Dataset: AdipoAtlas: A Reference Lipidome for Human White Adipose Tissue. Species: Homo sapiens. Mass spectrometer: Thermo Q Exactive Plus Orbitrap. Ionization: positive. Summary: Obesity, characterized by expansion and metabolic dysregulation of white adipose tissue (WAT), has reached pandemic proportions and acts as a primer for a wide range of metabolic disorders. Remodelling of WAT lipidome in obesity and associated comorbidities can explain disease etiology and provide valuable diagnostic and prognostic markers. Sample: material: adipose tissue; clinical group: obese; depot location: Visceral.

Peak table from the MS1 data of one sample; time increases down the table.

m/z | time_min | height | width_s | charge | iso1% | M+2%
177.055 | 15.74 | 1.7e6 | 5 | - | - | -
1194.818 | 15.75 | 2.2e6 | 8 | 1 | 82 | 35
1199.773 | 15.75 | 9.8e5 | 6 | 1 | 79 | 36
804.551 | 15.75 | 9.7e5 | 17 | 1 | 60 | -
223.096 | 15.75 | 9.0e5 | 5 | - | - | -
1215.747 | 15.75 | 8.2e5 | 7 | 1 | 90 | 41
719.541 | 15.75 | 5.8e5 | 16 | - | - | -
125.986 | 15.76 | 9.1e5 | 18 | - | - | -
214.084 | 15.77 | 1.2e6 | 7 | - | - | -
158.964 | 15.77 | 6.4e5 | 37 | - | - | -
159.011 | 15.78 | 1.6e6 | 8 | - | - | -
718.538 | 15.80 | 1.3e6 | 17 | - | - | -
719.569 | 15.80 | 7.5e5 | 14 | - | - | -
141.000 | 15.82 | 4.0e6 | 12 | - | - | -
165.091 | 15.82 | 2.5e6 | 4 | - | - | -
214.094 | 15.82 | 1.0e6 | 18 | 1 | 10 | -
118.065 | 15.83 | 2.3e6 | 64 | - | - | -
103.956 | 15.83 | 1.1e6 | 4 | - | - | -
164.013 | 15.83 | 9.8e5 | 13 | - | - | -
452.362 | 15.84 | 3.2e6 | 13 | 1 | 35 | -
146.980 | 15.86 | 3.9e6 | 8 | - | - | -
177.055 | 15.86 | 2.0e6 | 15 | - | - | -
445.367 | 15.87 | 5.3e6 | 9 | 1 | 35 | -
165.091 | 15.87 | 5.0e6 | 4 | - | - | -
102.092 | 15.87 | 4.9e6 | 13 | - | - | -
783.572 | 15.87 | 4.7e6 | 20 | 1 | 24 | 5
199.189 | 15.87 | 1.7e6 | 202 | 1 | 9 | -
758.559 | 15.87 | 1.6e6 | 22 | 1 | 18 | -
768.553 | 15.87 | 1.4e6 | 10 | 1 | 49 | 18
520.444 | 15.87 | 1.3e6 | 8 | 1 | 18 | -
468.336 | 15.87 | 9.2e5 | 12 | - | - | -
575.407 | 15.88 | 1.6e6 | 12 | 1 | 36 | 8
103.956 | 15.89 | 1.4e6 | 2 | - | - | -
105.954 | 15.89 | 5.9e5 | 53 | - | - | -
146.980 | 15.90 | 4.2e6 | 8 | - | - | -
166.011 | 15.90 | 5.0e5 | 378 | - | - | -
519.441 | 15.91 | 3.5e6 | 8 | - | - | -
257.211 | 15.91 | 6.7e5 | 9 | 1 | 19 | -
232.120 | 15.94 | 8.1e5 | 351 | - | - | -
214.096 | 15.95 | 5.8e5 | 33 | - | - | -
